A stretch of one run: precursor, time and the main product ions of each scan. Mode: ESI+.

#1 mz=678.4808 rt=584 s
87.0484	20
99.0829	31
115.0786	34
117.0944	65
133.0901	33
157.1255	33
175.1358	52
177.1161	18
233.1783	23
347.2041	20
419.2646	21
449.2701	21
463.2891	20
477.3042	17
505.3343	21
623.3936	19
675.4378	90
675.6902	97
675.7708	19
675.9394	100
676.1914	50
676.4459	35

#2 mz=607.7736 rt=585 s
117.0946	100
133.0885	35
157.1255	33
175.1362	62
313.2014	34
347.2053	39
380.2477	55
388.2433	48
389.2539	67
405.2463	49
409.2694	34
417.2658	64
446.2878	45
446.7926	36
447.2946	90
467.3069	33
504.3308	49
505.3341	51
605.0662	34
605.3955	38
605.8936	63
606.1483	69

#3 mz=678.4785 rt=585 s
87.0480	29
89.0642	29
99.0838	42
108.0899	25
115.0790	31
117.0950	74
133.0889	54
157.1261	26
175.1367	54
233.1773	32
389.2501	22
405.2447	35
439.2796	24
447.2965	29
463.2910	27
563.3772	27
674.9593	22
675.4402	85
675.6926	100
675.9359	89
676.1920	34
676.4440	30

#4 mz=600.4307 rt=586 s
87.0480	59
99.0835	26
108.0895	62
115.0802	32
117.0947	100
137.1099	24
157.1267	51
175.1357	70
233.1765	39
331.2093	26
347.2051	43
361.2213	23
389.2514	53
405.2487	58
419.2667	27
429.2842	27
447.2925	99
463.2905	46
505.3364	76
521.3314	27
563.3750	38
593.3817	22

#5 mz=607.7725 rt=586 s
117.0944	81
175.1356	51
233.1778	41
313.2026	42
347.2079	43
371.2407	42
380.2477	46
388.2461	63
389.2524	78
405.2462	59
417.2686	64
438.2885	45
446.2865	67
447.2931	100
463.2897	42
475.3064	41
504.3287	47
505.3343	57
563.3752	42
605.4020	42
605.8966	59
606.1462	59

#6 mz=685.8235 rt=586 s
99.0840	42
117.0951	92
133.0890	47
157.1245	52
175.1361	60
233.1766	54
349.1873	40
389.2459	64
447.2861	92
476.2986	45
505.3277	66
534.3400	44
563.3648	54
621.4113	46
629.4213	48
663.7787	40
679.4553	44
682.7834	76
683.1144	93
683.4479	100
683.7822	48
684.1176	40

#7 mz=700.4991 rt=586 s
117.0944	77
157.1248	37
175.1367	44
389.2509	40
393.2116	48
411.2494	56
440.2682	42
447.2903	38
469.2926	37
498.3123	41
505.3338	45
556.3545	35
563.3792	37
621.4192	37
678.1202	100
678.4562	98
678.7913	78
679.1211	36
679.4630	41
697.4527	58
697.7917	41
698.1232	42

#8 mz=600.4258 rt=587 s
81.0361	25
87.0480	42
99.0850	48
108.0896	40
115.0788	44
117.0946	100
157.1264	45
175.1358	66
233.1764	24
313.1983	24
331.2108	30
347.2079	31
389.2532	58
405.2449	51
419.2636	22
424.2732	24
429.2867	23
447.2931	90
463.2904	24
477.3075	28
505.3360	68
563.3779	38

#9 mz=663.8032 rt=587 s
87.0493	49
99.0846	45
108.0892	42
115.0785	40
117.0938	100
133.0887	32
137.1105	31
157.1251	56
175.1361	70
233.1785	42
389.2517	29
405.2446	30
419.2587	27
447.2902	45
463.2985	28
505.3357	38
537.3233	28
563.3756	33
595.3613	29
621.4166	30
637.4111	29
661.4290	32

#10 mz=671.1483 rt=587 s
99.0849	33
115.0797	47
117.0947	71
133.0900	47
157.1240	35
175.1358	63
177.1145	35
233.1773	37
363.2014	33
389.2539	34
425.2665	42
433.2791	34
447.2928	50
454.2852	39
483.3053	38
505.3326	33
512.3251	36
668.1044	100
668.4359	90
668.7706	100
669.1075	42
669.4450	39

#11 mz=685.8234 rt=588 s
117.0953	71
133.0885	41
175.1365	71
233.1762	34
349.1830	58
389.2475	58
407.2261	34
418.2575	48
447.2861	100
476.2968	43
505.3269	80
534.3394	39
563.3687	59
621.4197	46
663.4445	69
663.7801	82
664.1137	58
679.4586	40
682.7817	46
683.1127	50
683.4503	59
683.7825	34

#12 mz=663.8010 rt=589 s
87.0478	59
99.0856	31
108.0896	63
115.0781	53
117.0949	100
133.0890	47
157.1256	51
175.1361	69
233.1775	43
377.2158	30
389.2545	58
421.2412	35
447.2941	50
461.2919	29
479.2848	42
505.3320	43
537.3271	29
563.3792	36
595.3724	28
621.4228	27
651.4293	32
653.4083	31

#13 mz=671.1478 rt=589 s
117.0944	100
133.0898	35
157.1247	33
175.1351	52
177.1163	33
305.1584	33
363.1984	35
367.2218	40
389.2540	60
396.2424	36
409.2703	34
425.2643	39
447.2943	65
454.2838	48
483.3050	40
505.3375	55
512.3274	35
541.3491	36
563.3768	36
668.1024	69
668.4338	54
668.7734	52

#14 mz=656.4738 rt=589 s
87.0479	14
89.0626	14
117.0949	47
133.0890	24
157.1255	15
175.1355	21
233.1779	13
377.2189	13
389.2546	23
403.2513	21
432.2691	12
439.2776	13
447.2930	26
461.2926	20
505.3348	15
653.4282	100
653.6771	69
653.7638	60
653.9268	61
654.0982	40
654.1774	39
654.4331	38

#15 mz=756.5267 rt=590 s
117.0943	88
133.0892	41
157.1261	44
175.1363	56
380.2486	50
389.2523	54
409.2670	98
409.7719	44
438.2890	89
438.7927	42
447.2938	72
467.3105	100
467.8144	42
496.3337	82
496.8318	62
505.3336	44
525.3517	73
525.8538	45
554.3748	58
583.3912	39
679.4626	39
737.5035	41

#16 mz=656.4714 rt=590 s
115.0786	30
117.0948	80
133.0893	33
175.1364	55
233.1768	31
374.2299	44
377.2172	29
389.2525	47
403.2507	45
432.2712	45
435.2564	29
447.2968	47
461.2925	29
505.3355	35
563.3732	31
653.4273	100
653.6775	79
653.7639	56
653.9297	65
654.0999	40
654.1773	39
654.4330	51

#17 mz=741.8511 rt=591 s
87.0486	71
99.0845	61
108.0891	29
115.0798	70
117.0951	100
133.0894	44
157.1244	45
175.1352	95
177.1169	33
233.1786	48
377.2160	30
432.2767	34
439.2759	30
463.2894	29
490.3154	31
505.3338	29
653.4090	30
663.7800	28
687.4586	53
687.7868	65
727.1553	43
739.4845	40

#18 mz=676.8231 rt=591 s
99.0843	9
117.0940	13
157.1259	8
175.1375	8
233.1759	7
389.2521	12
396.2445	8
447.2935	14
505.3345	10
563.3790	11
621.4163	9
649.1061	7
673.1115	52
673.4478	100
673.7158	10
673.7803	69
673.9529	33
674.1170	33
674.2064	43
674.4570	47
674.7072	24
674.9566	8

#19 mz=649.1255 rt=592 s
87.0486	68
89.0637	44
99.0839	47
108.0897	64
115.0787	62
117.0949	100
133.0894	41
157.1264	66
175.1354	70
233.1779	47
377.2175	33
389.2523	77
435.2576	44
447.2932	95
468.3019	30
493.3024	42
505.3327	72
551.3418	41
563.3785	55
609.3817	32
621.4213	49
647.4457	32

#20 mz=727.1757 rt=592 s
99.0845	53
115.0791	99
117.0947	100
133.0899	78
157.1265	69
175.1357	72
233.1774	43
405.2479	57
410.2561	46
424.2715	51
579.3741	49
651.4298	46
672.7734	56
673.1111	53
673.4521	57
678.4549	59
679.4603	44
681.4434	43
709.4677	47
723.4833	54
724.4847	49
725.4785	56

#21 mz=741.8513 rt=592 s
87.0475	30
89.0635	24
99.0840	49
115.0786	46
117.0946	100
133.0890	60
157.1249	40
175.1356	85
177.1132	23
233.1801	31
389.2517	30
447.2978	30
505.3318	28
563.3661	27
621.4139	25
679.4510	25
687.4503	36
687.7872	42
711.4514	23
726.8224	39
727.1580	51
739.4882	33

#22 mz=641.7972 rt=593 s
117.0938	100
133.0887	52
157.1252	53
175.1363	86
233.1780	54
351.2260	42
380.2495	64
381.2378	42
389.2527	76
391.2309	60
410.2601	75
439.2788	74
447.2943	93
449.2725	46
468.3014	56
468.8044	47
497.3225	50
505.3356	67
526.3402	42
638.7538	62
639.0901	82
639.4250	78

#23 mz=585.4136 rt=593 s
87.0488	60
108.0887	69
117.0953	89
233.1800	65
331.2087	46
375.2339	47
389.2546	98
429.2855	44
433.2820	67
447.2957	100
491.3248	78
505.3381	56
563.3842	73

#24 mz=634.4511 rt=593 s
81.0350	17
87.0484	33
99.0842	31
108.0901	24
115.0779	26
117.0941	61
157.1252	34
175.1355	38
233.1781	18
389.2526	35
391.2305	28
433.2806	16
447.2949	43
449.2730	26
505.3347	33
507.3156	25
563.3792	30
621.4181	26
631.4113	69
631.6626	100
631.9149	96
632.1650	48

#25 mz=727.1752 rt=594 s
81.0351	36
87.0472	45
99.0848	38
108.0902	36
115.0798	68
117.0939	100
133.0891	57
157.1264	52
175.1348	72
347.2065	34
389.2442	35
403.2469	35
446.2845	39
447.2916	52
454.2879	36
505.3283	35
563.3708	38
673.1089	50
679.4584	35
712.4813	60
723.4904	40
725.4717	39

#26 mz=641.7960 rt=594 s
117.0942	79
133.0898	35
157.1255	35
175.1354	51
313.2003	36
333.1890	40
380.2473	43
381.2388	51
389.2526	87
391.2306	51
409.2673	43
410.2585	75
438.2873	44
439.2784	65
447.2930	100
468.2982	38
497.3220	58
505.3384	54
526.3448	36
563.3762	38
621.4164	43
639.0881	39

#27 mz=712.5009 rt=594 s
87.0491	27
89.0637	30
99.0838	40
115.0795	29
117.0943	55
133.0894	51
175.1366	56
177.1155	29
410.2579	27
424.2732	26
446.2835	33
447.2928	28
453.2912	27
463.2899	32
490.3169	33
658.0999	34
658.4371	31
658.7687	28
709.4729	49
710.4757	92
710.7327	100
710.9797	85

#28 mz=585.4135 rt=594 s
99.0813	38
117.0939	100
175.1365	75
233.1771	61
313.1996	43
389.2535	64
447.2962	75
448.3013	46
460.3034	54
491.3195	45
505.3360	54
506.3380	39
545.3586	36
563.3771	54
582.3943	45
583.8977	36

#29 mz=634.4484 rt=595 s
87.0485	33
99.0838	32
108.0904	27
117.0954	72
133.0890	28
157.1240	35
175.1362	61
233.1782	34
331.2111	32
333.1895	27
389.2526	51
391.2315	38
405.2456	29
447.2939	77
449.2711	29
505.3346	53
563.3771	43
621.4175	48
631.4122	74
631.6624	100
631.9128	63
632.1666	43

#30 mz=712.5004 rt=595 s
87.0481	28
89.0637	25
99.0833	28
117.0946	53
133.0892	25
157.1259	26
175.1356	38
233.1766	22
349.1870	18
419.2611	24
424.2725	19
447.2897	27
505.3339	28
563.3758	25
658.4357	19
679.4609	18
697.4615	23
709.4724	31
710.2385	19
710.4810	57
710.7288	100
710.9780	64

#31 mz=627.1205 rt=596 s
115.0787	41
117.0941	100
175.1360	64
233.1774	44
347.2049	38
380.2483	55
388.2457	63
389.2528	94
405.2474	55
409.2667	61
417.2663	65
438.2885	47
446.2876	83
447.2935	96
463.2891	45
475.3107	49
504.3303	50
505.3343	55
533.3511	38
563.3763	45
621.4202	38
624.0778	39

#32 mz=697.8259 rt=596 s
87.0488	41
89.0646	33
99.0839	49
108.0897	64
115.0786	50
117.0943	100
133.0898	72
157.1255	49
175.1367	75
233.1770	54
347.2024	34
389.2507	33
391.2330	42
405.2465	55
419.2656	47
424.2693	52
446.2872	37
463.2892	34
475.3066	43
678.4498	42
695.4614	51
696.2142	33

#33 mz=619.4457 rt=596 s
87.0480	45
99.0844	34
108.0892	84
115.0781	43
117.0941	100
157.1269	44
166.1304	20
175.1365	68
186.1284	26
233.1764	24
289.1650	24
291.2173	22
347.2085	44
389.2538	63
405.2482	41
424.2753	27
447.2922	63
463.2931	22
505.3356	53
521.3332	25
563.3782	29
579.3697	20

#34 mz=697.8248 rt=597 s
87.0467	79
89.0637	39
99.0835	85
115.0793	51
117.0946	100
133.0893	67
157.1250	72
175.1353	79
177.1181	37
233.1784	49
389.2509	46
405.2453	43
419.2616	58
424.2737	39
447.2966	53
468.3024	45
505.3295	36
678.1175	35
679.4572	38
695.1191	33
695.4560	46
696.2196	35

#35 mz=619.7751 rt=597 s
87.0480	46
99.0837	38
108.0894	81
115.0787	35
117.0943	91
137.1115	36
157.1242	60
175.1349	87
186.1277	28
233.1761	42
313.2018	31
331.2101	40
347.2065	35
389.2518	88
405.2483	45
419.2626	30
447.2945	100
463.2869	49
505.3361	58
535.3459	29
540.0053	50
563.3782	52

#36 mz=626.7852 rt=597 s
117.0948	63
133.0893	33
175.1344	38
233.1763	27
313.2018	29
347.2057	35
380.2495	42
388.2456	45
389.2525	68
405.2472	38
409.2694	47
417.2661	45
438.2901	42
446.2880	63
446.7899	32
447.2933	100
467.3129	35
475.3095	62
475.8144	30
504.3293	45
505.3354	56
563.3805	29

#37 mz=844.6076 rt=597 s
117.0941	46
157.1076	30
157.1239	23
175.1351	36
186.1283	25
389.2523	37
447.2954	39
505.3354	51
563.3771	53
621.4207	40
679.4601	38
737.5071	40
790.1922	74
790.5283	100
790.8615	52
791.1979	37
795.5424	25
841.5867	50
841.9177	79
842.2534	68
842.5833	42
842.9250	22

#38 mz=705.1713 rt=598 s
99.0841	63
115.0787	68
117.0944	100
175.1354	73
233.1772	52
349.1873	74
389.2443	76
418.2587	68
447.2839	100
505.3288	86
563.3664	73
621.4154	66
648.7701	78
649.1022	65
649.4363	54
682.7908	66
683.1237	83
683.4617	64
702.1208	72
702.4664	70
702.7966	74
703.1279	52

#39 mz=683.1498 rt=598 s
87.0482	38
99.0841	34
108.0902	41
115.0786	40
117.0945	100
133.0895	43
157.1259	46
175.1361	70
177.1151	26
233.1781	33
389.2472	31
419.2633	26
447.2912	35
449.2778	22
477.3018	22
637.4160	23
663.4475	34
679.4507	63
679.6984	50
679.9532	23
680.4589	28
681.4504	26

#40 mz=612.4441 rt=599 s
117.0947	75
175.1370	57
361.2209	54
366.2324	58
380.2475	65
389.2520	78
395.2554	63
409.2698	46
419.2628	74
424.2733	100
424.7792	47
438.2910	45
447.2945	93
453.2946	78
477.3031	50
482.3171	64
505.3382	56
511.3388	46
609.3981	100
609.6508	87
609.7343	47
609.9013	43

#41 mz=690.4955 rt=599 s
115.0784	44
117.0940	100
133.0889	42
157.1250	42
175.1353	67
177.1163	51
233.1768	57
363.2010	46
389.2504	43
396.2426	43
403.2507	44
425.2645	51
447.2944	70
454.2854	56
512.3300	47
634.0922	59
634.4261	63
634.7629	45
687.4509	76
687.7841	80
688.1196	66
688.4580	61

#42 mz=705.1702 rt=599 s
115.0782	27
117.0945	52
175.1348	42
349.1860	37
360.2144	30
389.2446	53
418.2552	47
447.2823	63
476.2986	37
505.3256	56
534.3409	36
563.3699	42
621.4150	36
648.7670	34
679.4572	29
682.7933	90
683.1292	100
683.4586	85
702.1277	29
702.4537	26
702.7947	43
703.1244	27

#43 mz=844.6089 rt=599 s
117.0947	29
157.1052	18
175.1358	32
186.1276	24
389.2503	33
447.2964	32
505.3350	25
563.3776	39
621.4182	29
679.4610	34
737.5017	23
790.1907	66
790.5255	87
790.8610	76
791.2010	38
791.5315	18
795.5410	30
841.5836	69
841.9175	100
842.2540	67
842.5928	55
842.9140	19

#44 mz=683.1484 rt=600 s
87.0482	46
99.0847	37
108.0895	36
115.0792	47
117.0943	100
133.0891	31
157.1251	47
175.1347	55
233.1766	50
389.2497	31
391.2270	25
409.2688	28
417.2615	25
447.2940	58
477.3044	25
505.3343	48
563.3718	37
621.4131	35
653.4073	26
679.4540	62
680.4600	24
681.4349	26

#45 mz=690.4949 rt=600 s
117.0948	86
133.0886	61
157.1255	57
175.1352	79
177.1167	57
233.1763	57
363.2000	70
367.2204	56
380.2481	72
389.2526	83
396.2436	82
425.2621	64
447.2917	100
454.2831	71
483.3073	72
505.3339	68
512.3234	90
563.3754	64
668.1158	65
668.4492	70
687.4555	64
688.4565	63

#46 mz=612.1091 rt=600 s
117.0943	92
175.1367	72
313.2000	51
361.2232	65
366.2311	58
380.2474	60
389.2506	88
395.2543	68
409.2669	53
419.2605	80
424.2759	100
438.2915	44
447.2925	78
453.2953	86
453.7989	51
477.3055	45
482.3194	79
505.3362	55
511.3354	47
609.3972	74
609.6491	63
609.9000	64

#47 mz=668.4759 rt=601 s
87.0468	31
99.0851	41
108.0897	65
115.0773	50
117.0952	100
133.0899	37
137.1096	35
157.1250	80
175.1351	83
233.1767	35
361.2193	31
389.2516	43
391.2320	35
395.2567	35
405.2487	31
419.2594	33
435.2571	31
447.2915	64
505.3364	54
563.3791	31
621.4207	36
651.4275	30

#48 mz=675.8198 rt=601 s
117.0944	78
133.0887	34
151.0885	33
157.1236	31
175.1354	40
380.2469	32
389.2510	35
403.2513	36
432.2702	42
433.2743	35
447.2921	49
461.2909	44
490.3139	39
519.3365	30
619.7529	30
672.7729	35
673.1095	41
673.4540	58
673.7108	34
673.7797	33
673.9550	63
674.2067	100

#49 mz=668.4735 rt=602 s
87.0477	60
99.0844	53
108.0898	81
115.0793	55
117.0946	100
137.1103	32
157.1249	54
175.1360	58
233.1769	50
377.2182	28
389.2491	47
419.2615	31
435.2554	34
447.2934	60
491.3192	26
493.2990	36
505.3268	29
535.3457	27
563.3754	41
621.4189	33
651.4273	31
665.4455	35

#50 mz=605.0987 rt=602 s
87.0477	52
108.0901	74
115.0785	37
117.0940	100
157.1254	53
166.1310	29
175.1359	90
233.1778	30
331.2121	38
361.2235	27
371.2417	27
389.2522	56
390.2526	28
419.2646	35
429.2793	24
433.2808	26
447.2952	66
460.3014	36
491.3228	30
505.3338	62
563.3803	54
603.4074	40

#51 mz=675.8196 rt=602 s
117.0945	79
175.1359	73
233.1783	41
371.2408	41
374.2292	44
377.2151	58
389.2507	68
403.2519	53
409.2679	41
432.2714	72
438.2879	41
447.2950	79
461.2913	54
467.3099	42
490.3137	62
505.3351	54
519.3373	47
548.3556	43
672.7725	50
673.4509	63
673.9540	69
674.2054	100

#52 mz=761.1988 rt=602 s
89.0635	37
99.0840	57
115.0791	56
117.0947	93
133.0891	66
157.1241	69
175.1360	100
233.1784	43
409.2662	40
410.2657	36
419.2599	39
447.2925	40
467.3076	71
467.8155	43
496.3308	43
505.3290	43
682.7877	61
683.1179	58
706.7973	49
707.1337	45
746.5004	69
758.2601	46

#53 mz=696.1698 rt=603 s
117.0949	10
133.0896	6
157.1255	7
175.1367	10
371.2438	5
389.2510	8
396.2434	5
425.2650	5
438.2917	5
447.2926	10
454.2854	6
483.3018	6
505.3354	8
563.3763	8
668.4466	10
679.4582	10
692.1248	6
692.4580	66
692.7930	100
693.1252	67
693.4603	31
693.7938	9

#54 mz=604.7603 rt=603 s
87.0494	45
108.0896	63
115.0782	58
117.0948	74
157.1264	48
175.1341	50
389.2545	64
409.2650	48
433.2805	41
447.2904	100
460.3049	49
491.3183	54
505.3341	81
563.3714	66

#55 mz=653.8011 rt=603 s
87.0480	23
99.0841	20
108.0900	28
115.0797	24
117.0941	46
133.0897	18
137.1111	16
157.1248	32
166.1308	18
175.1352	41
233.1779	26
389.2523	30
391.2301	19
419.2618	19
447.2949	29
449.2775	16
505.3341	25
563.3780	18
565.3541	14
623.4006	15
651.9412	66
652.1919	100

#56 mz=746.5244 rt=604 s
87.0475	44
99.0852	53
117.0949	82
133.0900	100
157.1252	54
175.1358	95
177.1182	56
233.1774	45
482.3094	43
668.4482	43
692.1289	64
692.4572	52
692.8001	42
695.4564	39
697.4681	52
731.4920	43
742.8251	39
743.5055	73
743.7543	55
743.9975	41
744.1458	42
744.4990	39

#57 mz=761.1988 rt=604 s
99.0838	46
115.0783	34
117.0942	100
133.0902	35
157.1250	45
175.1360	71
433.2743	33
438.2906	50
447.2896	37
467.3061	35
505.3392	46
563.3723	41
679.4590	32
682.7914	44
683.1279	38
707.1324	41
731.4830	36
731.8264	50
746.1642	63
746.5020	71
758.0075	33
758.5030	33

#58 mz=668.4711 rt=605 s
87.0486	49
99.0852	60
117.0946	100
157.1263	43
175.1360	61
389.2535	72
435.2565	37
438.2864	40
439.2820	40
447.2938	93
468.3013	46
497.3243	45
505.3350	68
563.3780	67
621.4199	59

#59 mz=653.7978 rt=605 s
87.0482	29
99.0839	25
108.0900	33
115.0793	24
117.0945	56
133.0892	16
137.1104	23
157.1249	30
175.1364	42
186.1273	16
233.1766	20
388.2447	16
389.2540	34
446.2875	17
447.2960	46
449.2701	20
463.2893	19
505.3378	36
563.3769	24
621.4189	22
651.9427	67
652.1927	100

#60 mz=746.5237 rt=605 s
99.0847	47
115.0790	47
117.0952	100
133.0904	41
157.1251	43
175.1359	49
233.1783	50
389.2520	27
447.2879	47
468.2935	31
491.3184	26
505.3332	26
563.3727	33
668.1232	28
668.4603	26
679.4608	43
692.1274	32
731.4935	36
731.8278	51
743.5048	36
743.7493	59
744.0040	39

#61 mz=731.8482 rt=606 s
81.0360	33
87.0482	57
89.0643	40
99.0841	66
108.0903	34
115.0791	58
117.0964	100
133.0885	67
157.1253	53
175.1367	71
177.1161	37
233.1776	47
405.2475	31
453.2880	32
482.3092	32
490.3115	32
526.3378	34
677.4462	42
677.7902	40
681.4398	34
683.1332	34
717.1490	36

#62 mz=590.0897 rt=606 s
87.0489	47
108.0888	61
115.0779	33
117.0945	99
137.1107	44
157.1257	55
166.1309	34
175.1366	82
233.1777	34
313.2003	31
331.2133	38
375.2395	30
389.2545	97
409.2679	30
433.2805	28
438.2898	25
447.2940	100
467.3115	33
491.3207	25
505.3384	77
563.3785	63
587.6408	31

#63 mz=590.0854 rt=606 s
87.0478	46
99.0850	36
108.0892	58
115.0781	33
117.0952	80
137.1090	30
157.1265	34
166.1313	28
175.1361	88
313.2008	35
331.2111	43
371.2457	28
389.2518	100
447.2906	86
448.3001	34
491.3188	36
505.3360	90
525.3507	32
563.3813	81
587.4003	28
587.5513	43

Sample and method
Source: Mus musculus
Instrument: impact
Sample: extract: 50% methanol; treatment: uninfected control; latitude and longitude as deposited: 32.84 N, 117.26 W; infection phase: post; method: LC-MS C18 positive ESI, maXis Impact; time: day 10 post-infection; health: healthy; material: feces
Keywords: Chagas, fecal, Trypanosoma cruzi
